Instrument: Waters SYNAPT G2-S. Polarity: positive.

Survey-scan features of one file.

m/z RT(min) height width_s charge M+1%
150.103 0.24 2.7e3 7 - -
114.103 0.24 2.2e3 7 - -
279.157 0.31 1.1e4 19 - -
218.139 0.34 2.6e6 15 1 9
204.123 0.34 1.9e6 15 1 9
162.113 0.34 1.4e6 13 1 7
159.065 0.34 1.8e5 15 1 8
145.050 0.34 1.1e5 15 - -
575.425 0.34 9.0e4 11 1 32
103.039 0.34 6.2e4 15 - -
131.930 0.34 6.1e4 13 - -
547.394 0.34 5.5e4 13 1 35
519.363 0.34 3.1e4 7 - -
980.561 0.34 2.6e4 9 1 61
952.529 0.34 2.3e4 7 1 57
344.960 0.34 2.3e4 11 - -
133.927 0.34 2.3e4 15 - -
924.498 0.34 2.0e4 11 - -
102.092 0.34 1.7e4 15 - -
316.917 0.34 1.6e4 15 - -
533.379 0.34 1.4e4 13 - -
505.348 0.34 1.4e4 11 - -
561.410 0.34 1.3e4 13 - -
90.903 0.34 1.1e4 11 - -
318.191 0.34 9.8e3 13 - -
288.217 0.38 2.7e7 11 1 15
260.186 0.38 1.7e7 11 1 13
85.029 0.38 1.3e6 13 1 4
201.112 0.38 5.2e5 13 1 10
229.143 0.38 4.8e5 11 1 12
257.175 0.38 3.6e5 9 1 14
659.519 0.38 1.9e5 11 1 40
687.550 0.38 1.7e5 11 1 42
144.102 0.38 1.6e5 13 1 8
631.488 0.38 1.5e5 11 1 38
400.425 0.38 1.5e5 11 - -
603.457 0.38 1.1e5 11 1 36
316.220 0.38 7.6e4 11 - -
60.081 0.38 7.3e4 13 - -
344.308 0.38 6.4e4 11 - -
316.794 0.38 4.1e4 11 - -
344.851 0.38 3.8e4 13 - -
127.112 0.38 3.5e4 11 - -
155.143 0.38 3.2e4 11 - -
1064.655 0.38 3.1e4 9 1 62
302.232 0.38 3.0e4 11 - -
358.258 0.38 2.8e4 11 - -
346.224 0.38 2.8e4 13 - -
1008.592 0.38 2.8e4 9 1 61
1036.623 0.38 2.7e4 9 1 74
1092.686 0.38 2.7e4 7 1 62
274.201 0.38 2.6e4 9 - -
302.196 0.38 2.5e4 13 - -
183.174 0.38 2.4e4 11 - -
344.408 0.38 2.4e4 11 - -
330.227 0.38 2.1e4 11 - -
344.382 0.38 2.0e4 9 - -
307.188 0.38 2.0e4 11 - -
1120.717 0.38 1.9e4 9 1 68
749.415 0.38 1.9e4 11 - -
99.081 0.38 1.8e4 13 - -
260.509 0.38 1.8e4 13 - -
721.383 0.38 1.8e4 9 - -
693.353 0.38 1.7e4 11 - -
388.142 0.38 1.6e4 11 - -
238.154 0.38 1.6e4 13 - -
274.164 0.38 1.5e4 13 - -
376.260 0.38 1.4e4 11 - -
777.446 0.38 1.4e4 9 - -
406.143 0.38 1.2e4 11 - -
288.451 0.38 9.2e3 13 - -
372.310 0.43 4.8e7 11 1 20
344.279 0.43 4.0e7 9 1 18
316.248 0.43 3.5e7 11 1 17
400.341 0.43 1.1e7 11 1 24
285.206 0.43 5.0e5 9 1 22
313.237 0.43 4.7e5 9 1 24
414.357 0.43 2.9e5 9 1 29
386.326 0.43 2.6e5 9 1 31
358.295 0.43 1.5e5 9 1 21
715.582 0.43 1.3e5 9 1 43
743.613 0.43 9.9e4 9 1 45
373.109 0.43 6.1e4 11 - -
316.831 0.43 5.7e4 15 - -
330.264 0.43 5.4e4 11 - -
373.149 0.43 4.7e4 9 - -
316.668 0.43 4.3e4 9 - -
771.644 0.43 4.2e4 9 1 46
373.009 0.43 4.2e4 13 - -
342.269 0.43 4.1e4 9 - -
344.888 0.43 3.9e4 11 - -
370.296 0.43 3.7e4 9 - -
374.254 0.43 3.6e4 11 - -
402.285 0.43 3.3e4 13 - -
288.188 0.43 3.1e4 11 - -
288.822 0.43 2.9e4 11 - -
344.583 0.43 2.8e4 13 - -
428.373 0.43 2.8e4 11 - -
373.181 0.43 2.7e4 17 - -
316.816 0.43 2.7e4 15 - -
